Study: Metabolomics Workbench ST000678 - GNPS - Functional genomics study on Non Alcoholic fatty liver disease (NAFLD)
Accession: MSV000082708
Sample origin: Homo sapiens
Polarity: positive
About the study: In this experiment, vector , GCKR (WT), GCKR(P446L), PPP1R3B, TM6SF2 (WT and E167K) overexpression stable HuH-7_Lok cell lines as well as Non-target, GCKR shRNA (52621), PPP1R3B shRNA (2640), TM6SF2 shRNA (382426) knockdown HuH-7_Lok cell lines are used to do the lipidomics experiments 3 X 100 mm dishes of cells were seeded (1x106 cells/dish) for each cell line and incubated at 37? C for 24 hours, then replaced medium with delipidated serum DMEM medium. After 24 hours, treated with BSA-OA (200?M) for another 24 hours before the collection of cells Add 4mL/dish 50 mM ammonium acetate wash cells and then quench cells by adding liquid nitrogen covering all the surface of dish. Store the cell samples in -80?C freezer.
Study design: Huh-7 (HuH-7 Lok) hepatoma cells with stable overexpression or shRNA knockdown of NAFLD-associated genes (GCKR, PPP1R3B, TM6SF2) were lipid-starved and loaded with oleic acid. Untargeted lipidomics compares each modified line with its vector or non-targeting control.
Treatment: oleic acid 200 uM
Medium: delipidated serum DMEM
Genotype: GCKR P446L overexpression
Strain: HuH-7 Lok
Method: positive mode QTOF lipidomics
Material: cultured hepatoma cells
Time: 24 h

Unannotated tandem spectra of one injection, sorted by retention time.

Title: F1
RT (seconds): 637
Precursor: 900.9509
mass/charge|rel. int. %
271.2415|3.38
289.2526|4.61
313.2745|4.28
339.2886|8.63
575.5016|12.37
577.5206|78.40
601.5204|100.00
603.5358|75.48
627.5345|22.30
629.5497|14.32
631.5701|5.79
865.7692|4.28
883.7778|22.97
END

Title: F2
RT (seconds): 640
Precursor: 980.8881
mass/charge|rel. int. %
339.2877|8.70
340.2940|8.20
602.5251|5.69
603.5344|13.51
627.5315|11.10
628.5373|29.77
629.5413|36.19
630.5548|15.73
631.5560|22.35
632.5683|9.33
633.5730|9.12
654.5568|7.82
655.5640|34.09
656.5702|83.52
657.5740|91.25
658.5802|4.87
679.5668|8.39
680.5691|29.65
681.5764|54.10
683.5920|6.26
945.8274|10.95
963.8304|100.00
END

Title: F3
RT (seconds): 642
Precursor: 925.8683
mass/charge|rel. int. %
289.2602|12.13
339.2855|18.76
576.5032|12.23
601.5196|29.63
602.5233|100.00
603.5018|15.02
603.5367|89.93
604.5513|42.58
625.5076|12.56
626.5228|45.90
627.5281|58.68
628.5256|33.21
629.5404|52.39
654.5440|18.25
655.5671|19.56
656.5494|10.44
673.6068|10.57
908.7650|46.06
908.8065|38.38
END

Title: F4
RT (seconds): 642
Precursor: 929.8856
mass/charge|rel. int. %
317.2841|7.87
339.2889|10.48
340.2931|6.89
577.5181|40.44
578.5214|54.24
601.5183|7.93
602.5220|15.37
603.5332|55.41
604.5364|73.58
605.5498|17.40
606.5521|30.95
627.5343|6.02
628.5385|13.01
629.5485|72.21
630.5521|100.00
631.5707|11.05
632.5695|24.09
655.5661|25.23
656.5687|50.00
894.7996|19.75
912.8086|74.76
926.8694|7.40
END

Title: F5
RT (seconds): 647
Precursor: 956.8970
mass/charge|rel. int. %
339.2878|6.78
575.5001|8.27
577.5164|6.54
578.5220|17.15
579.5273|13.87
603.5328|31.64
604.5378|33.00
605.5418|25.71
628.5410|18.03
629.5447|25.36
630.5513|12.31
631.5643|36.77
632.5718|67.72
633.5730|70.22
655.5656|17.44
656.5707|52.02
657.5769|100.00
682.5866|8.13
683.5901|11.77
685.6118|7.67
921.8149|11.81
939.8296|76.21
END

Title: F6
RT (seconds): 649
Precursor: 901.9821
mass/charge|rel. int. %
339.2891|4.45
576.5006|4.94
577.5170|12.31
578.5170|20.34
601.5202|22.21
602.5179|46.98
603.5331|100.00
604.5392|31.91
628.5425|5.52
629.5522|3.61
630.5506|7.33
884.7715|11.41
END

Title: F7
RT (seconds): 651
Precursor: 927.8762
mass/charge|rel. int. %
271.2395|3.94
289.2495|5.76
339.2858|8.41
340.2942|5.23
576.5096|3.17
602.5210|5.18
603.5320|59.89
604.5364|100.00
627.5342|24.64
628.5362|62.34
629.5472|7.94
630.5566|6.33
656.5695|3.70
892.7930|4.59
910.7943|29.49
END

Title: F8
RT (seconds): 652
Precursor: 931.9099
mass/charge|rel. int. %
265.2520|3.99
575.5029|3.90
576.5062|6.54
577.5184|8.71
578.5215|13.82
603.5331|53.08
604.5365|71.50
605.5488|34.58
606.5511|51.03
629.5496|26.93
630.5526|46.28
631.5638|71.83
632.5667|100.00
633.5880|3.69
634.5859|8.32
657.5809|9.49
658.5844|22.15
659.5970|4.37
660.6000|10.88
896.8130|5.44
914.8252|34.42
928.8738|5.44
END

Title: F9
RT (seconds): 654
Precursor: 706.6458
mass/charge|rel. int. %
161.1341|3.38
184.0754|10.07
287.2770|4.51
301.2830|7.09
301.3001|4.02
313.2978|3.69
369.3531|100.00
383.3707|56.20
689.6008|4.25
689.6349|10.94
706.6517|68.02
END

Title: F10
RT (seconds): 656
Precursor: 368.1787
mass/charge|rel. int. %
88.1140|100.00
89.1142|33.45
102.1275|8.25
215.1814|7.18
END

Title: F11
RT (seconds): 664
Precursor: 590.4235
mass/charge|rel. int. %
88.1089|3.02
133.0837|3.48
247.2093|1.26
291.2266|5.15
427.3001|1.25
573.3941|16.65
573.4164|10.25
590.4309|100.00
END

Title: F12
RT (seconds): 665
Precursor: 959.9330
mass/charge|rel. int. %
575.5044|17.31
576.5084|25.22
578.5231|7.67
603.5355|40.38
604.5391|58.57
605.5499|19.32
606.5536|13.12
630.5563|10.07
631.5676|17.46
632.5711|32.35
633.5839|9.98
634.5867|19.24
657.5831|8.04
658.5865|16.73
659.5974|65.58
660.6007|100.00
662.6190|10.30
685.6141|6.70
686.6183|16.57
687.6302|16.61
688.6331|38.89
942.8599|27.49
END

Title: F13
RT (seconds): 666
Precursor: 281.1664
mass/charge|rel. int. %
121.0272|3.16
149.0218|52.93
150.0256|73.29
151.0276|100.00
206.0903|7.39
207.0908|16.43
END

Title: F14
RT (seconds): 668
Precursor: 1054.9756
mass/charge|rel. int. %
88.1128|7.57
282.0530|0.55
341.0241|0.64
355.0693|1.84
369.1311|0.90
429.0812|0.52
430.0858|0.68
504.1058|1.51
578.1166|0.87
715.6456|0.58
953.8575|0.67
1037.9010|0.82
1038.2581|0.86
1054.9696|100.00
END

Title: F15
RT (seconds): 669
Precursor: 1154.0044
mass/charge|rel. int. %
339.2924|2.21
571.4644|1.86
572.4808|2.33
573.4846|3.56
575.5004|2.88
576.5035|1.79
578.5207|2.48
601.5209|3.90
603.5347|9.16
604.5364|6.72
853.7059|2.12
853.7368|4.60
854.6957|2.12
854.7343|16.36
880.7651|2.92
986.7614|3.68
1004.7509|1.94
1058.7540|3.67
1058.7892|1.97
1088.8253|2.08
1136.9938|1.64
1154.0151|100.00
END

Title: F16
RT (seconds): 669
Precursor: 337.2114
mass/charge|rel. int. %
59.0625|100.00
236.1460|3.93
254.1450|12.22
295.1929|13.17
337.2142|66.26
END

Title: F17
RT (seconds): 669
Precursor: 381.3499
mass/charge|rel. int. %
60.0831|3.31
102.1281|100.00
103.1302|45.65
109.1037|3.35
177.1622|3.07
189.1667|3.69
243.2080|3.45
271.2415|3.52
299.2718|7.98
311.2750|4.41
381.3532|65.38
END

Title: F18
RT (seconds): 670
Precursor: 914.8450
mass/charge|rel. int. %
289.2519|6.51
563.4932|6.61
565.5414|6.90
575.5101|12.45
577.5127|8.09
589.5168|16.70
591.5659|81.00
593.5865|21.40
599.4990|7.95
601.5164|91.88
603.5352|53.13
615.5356|48.49
617.5687|8.36
627.5295|7.14
629.5515|100.00
631.5724|8.16
641.5901|11.50
643.5956|21.99
645.6053|10.91
657.5814|16.74
879.7932|10.13
897.8101|19.17
END

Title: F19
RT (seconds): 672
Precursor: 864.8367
mass/charge|rel. int. %
549.4876|6.24
563.5172|6.15
564.5062|3.00
565.5492|69.97
577.5200|23.43
591.5720|97.56
593.5887|21.00
619.5986|10.90
847.8109|11.57
864.8268|100.00
END

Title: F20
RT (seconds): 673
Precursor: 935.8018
mass/charge|rel. int. %
523.4696|7.75
524.4725|8.93
551.5028|23.75
552.5076|36.63
577.5184|7.95
578.5240|13.19
579.5353|8.47
580.5393|14.50
605.5508|12.32
606.5557|21.88
607.5665|6.06
608.5677|9.72
633.5803|20.53
634.5861|44.06
635.5984|14.41
636.6013|27.63
661.6138|43.52
662.6179|100.00
689.6428|5.19
690.6508|14.82
918.8609|5.03
END

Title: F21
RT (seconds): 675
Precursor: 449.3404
mass/charge|rel. int. %
59.0619|100.00
END

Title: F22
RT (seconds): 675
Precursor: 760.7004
mass/charge|rel. int. %
184.0728|100.00
301.2843|3.07
313.2921|3.51
369.3500|83.47
381.3488|3.75
383.3685|28.69
743.6649|8.17
758.1617|3.69
760.6937|39.80
END

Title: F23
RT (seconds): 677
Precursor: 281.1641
mass/charge|rel. int. %
121.0286|3.69
123.0339|3.27
149.0222|67.29
150.0262|83.79
151.0281|100.00
205.0880|4.74
206.0893|7.59
207.0927|21.26
281.1654|28.10
END

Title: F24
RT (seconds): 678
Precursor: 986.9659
mass/charge|rel. int. %
265.2530|3.63
339.2905|3.02
575.5043|32.94
577.5209|8.61
603.5346|65.60
605.5492|4.31
631.5682|10.55
659.5992|12.77
661.6150|9.16
685.6155|4.73
687.6285|100.00
689.6465|5.59
713.6456|12.84
715.6608|37.55
969.8890|25.60
983.7614|4.79
END

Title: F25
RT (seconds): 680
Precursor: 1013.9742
mass/charge|rel. int. %
601.5206|18.02
602.5236|26.63
603.5366|21.18
604.5394|29.38
629.5515|32.36
630.5558|48.12
632.5714|4.79
658.5845|5.51
660.6053|4.09
685.6120|4.06
686.6187|9.20
687.6310|35.94
688.6337|62.05
713.6469|52.47
714.6490|100.00
715.6600|17.74
716.6657|40.39
740.6630|5.06
742.6843|6.35
978.8970|7.52
996.9089|47.33
1010.6838|5.03
END

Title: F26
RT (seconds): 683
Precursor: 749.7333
mass/charge|rel. int. %
369.3517|92.24
370.3553|100.00
732.6740|8.00
END

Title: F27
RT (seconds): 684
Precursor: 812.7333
mass/charge|rel. int. %
175.1543|2.43
184.0716|41.62
189.1651|2.21
203.1805|3.27
207.9954|3.05
243.2116|2.79
259.2442|2.59
301.2909|7.25
313.2869|2.52
339.2850|3.04
341.2997|2.80
369.3498|48.00
381.3494|7.89
383.3675|63.50
413.3408|4.48
627.5269|25.42
671.5146|3.33
753.6517|6.18
795.6908|10.75
810.1093|2.61
812.7252|100.00
END

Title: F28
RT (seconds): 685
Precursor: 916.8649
mass/charge|rel. int. %
296.3289|3.73
575.5049|38.80
577.5060|3.54
591.5392|5.23
593.5831|4.33
603.5362|100.00
617.5486|24.66
629.5489|3.25
631.5662|4.62
643.6087|4.08
647.6334|5.61
899.8333|3.40
END

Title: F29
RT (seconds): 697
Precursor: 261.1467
mass/charge|rel. int. %
88.1128|7.55
98.9757|100.00
99.9762|48.25
159.0308|10.14
201.0732|34.22
END

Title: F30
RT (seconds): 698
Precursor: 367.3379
mass/charge|rel. int. %
88.1123|100.00
89.1158|32.84
367.3374|20.61
END
